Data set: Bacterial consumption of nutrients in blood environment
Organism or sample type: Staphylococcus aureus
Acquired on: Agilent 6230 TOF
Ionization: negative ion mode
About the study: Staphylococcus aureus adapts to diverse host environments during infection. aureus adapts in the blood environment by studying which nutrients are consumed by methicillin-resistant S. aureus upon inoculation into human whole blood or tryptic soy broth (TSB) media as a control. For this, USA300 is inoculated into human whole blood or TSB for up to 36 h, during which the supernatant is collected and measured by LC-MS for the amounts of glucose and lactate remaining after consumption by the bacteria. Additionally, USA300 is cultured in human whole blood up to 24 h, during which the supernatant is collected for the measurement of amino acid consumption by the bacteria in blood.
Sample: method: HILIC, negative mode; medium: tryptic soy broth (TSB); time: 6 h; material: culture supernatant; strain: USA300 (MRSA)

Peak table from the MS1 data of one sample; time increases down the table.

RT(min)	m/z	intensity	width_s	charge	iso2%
1.68	558.974	2.9e4	8	-	-
1.68	573.105	2.7e4	5	-	-
1.68	278.989	2.4e4	6	-	-
1.68	1057.884	2.1e4	14	-	-
1.68	1056.933	1.5e4	9	-	-
1.68	692.950	1.2e4	6	-	-
1.68	211.066	1.1e4	7	-	-
1.68	837.395	8.4e3	5	-	-
1.70	456.113	4.0e4	7	-	-
1.70	495.140	3.7e4	4	1	52
1.70	345.044	3.6e4	8	-	-
1.70	475.014	2.5e4	8	-	-
1.70	381.057	1.7e4	6	-	-
1.70	380.042	1.7e4	8	-	-
1.70	717.240	1.5e4	6	-	-
1.70	733.098	1.3e4	5	-	-
1.70	398.100	1.3e4	7	-	-
1.70	435.116	1.1e4	7	-	-
1.70	569.244	9.2e3	4	-	-
1.70	678.934	9.2e3	5	-	-
1.71	719.081	2.3e4	6	-	-
1.71	377.038	1.9e4	8	-	-
1.71	703.227	1.9e4	6	-	-
1.71	460.998	1.8e4	10	-	-
1.71	839.042	1.4e4	5	-	-
1.71	635.122	1.2e4	5	-	-
1.71	705.065	1.2e4	4	-	-
1.71	568.170	1.0e4	7	-	-
1.71	688.185	9.8e3	6	-	-
1.71	580.958	8.2e3	4	-	-
1.71	581.164	8.0e3	6	-	-
1.71	147.039	6.7e3	5	-	-
1.73	379.028	2.9e4	4	-	-
1.73	154.927	2.4e4	13	-	-
1.73	621.107	2.1e4	6	-	-
1.73	363.022	1.9e4	10	-	-
1.73	331.028	1.9e4	9	-	-
1.73	537.140	1.6e4	9	-	-
1.73	84.976	1.2e4	14	-	-
1.73	436.139	1.1e4	15	-	-
1.73	741.062	9.2e3	4	-	-
1.75	231.097	4.8e4	7	-	-
1.75	437.141	4.6e4	4	-	-
1.75	349.054	4.0e4	5	-	-
1.75	153.867	3.8e4	14	-	-
1.75	261.104	3.5e4	5	-	-
1.75	556.227	3.4e4	4	-	-
1.75	301.021	2.8e4	5	-	-
1.75	187.018	2.5e4	6	-	-
1.75	155.864	2.2e4	14	-	-
1.75	370.078	2.2e4	4	-	-
1.75	433.182	2.1e4	12	1	-
1.75	715.278	2.0e4	8	1	-
1.75	209.807	2.0e4	12	-	-
1.75	423.128	2.0e4	7	-	-
1.75	342.160	1.9e4	6	-	-
1.75	207.810	1.7e4	12	-	-
1.75	466.155	1.7e4	6	-	-
1.75	193.068	1.7e4	6	-	-
1.75	336.049	1.6e4	11	-	-
1.75	597.285	1.6e4	7	-	-
1.75	439.139	1.4e4	4	-	-
1.75	630.194	1.2e4	6	-	-
1.75	324.096	1.2e4	5	-	-
1.75	211.805	1.1e4	10	-	-
1.75	577.129	7.6e3	4	-	-
1.76	478.207	3.5e4	7	-	-
1.76	337.070	3.1e4	6	-	-
1.76	491.178	2.7e4	4	-	-
1.76	299.079	2.1e4	4	-	-
1.76	287.001	1.5e4	17	-	-
1.76	627.293	1.5e4	4	-	-
1.76	319.038	9.1e3	4	-	-
1.76	372.103	8.5e3	7	-	-
1.76	445.143	8.0e3	5	-	-
1.78	417.160	4.0e4	5	-	-
1.78	508.213	4.0e4	6	-	-
1.78	255.055	3.3e4	6	-	-
1.78	298.138	2.4e4	6	-	-
1.78	419.167	2.2e4	4	-	-
1.78	290.087	2.1e4	5	-	-
1.78	201.801	1.8e4	7	-	-
1.78	160.841	1.6e4	8	-	-
1.78	96.921	1.5e4	5	-	-
1.78	251.047	1.2e4	5	-	-
1.78	490.168	1.2e4	4	-	-
1.80	1053.870	3.1e4	15	1	-
1.80	322.098	3.0e4	5	-	-
1.80	173.054	2.7e4	6	-	-
1.80	374.145	2.0e4	5	-	-
1.80	162.838	1.8e4	7	-	-
1.80	796.312	1.6e4	7	-	-
1.80	202.091	1.6e4	5	-	-
1.80	239.045	1.5e4	4	-	-
1.80	462.026	1.5e4	6	-	-
1.80	504.213	1.4e4	5	-	-
1.80	601.255	9.6e3	13	-	-
1.81	424.137	4.8e4	5	-	-
1.81	265.058	4.4e4	12	-	-
1.81	94.980	4.0e4	3	-	-
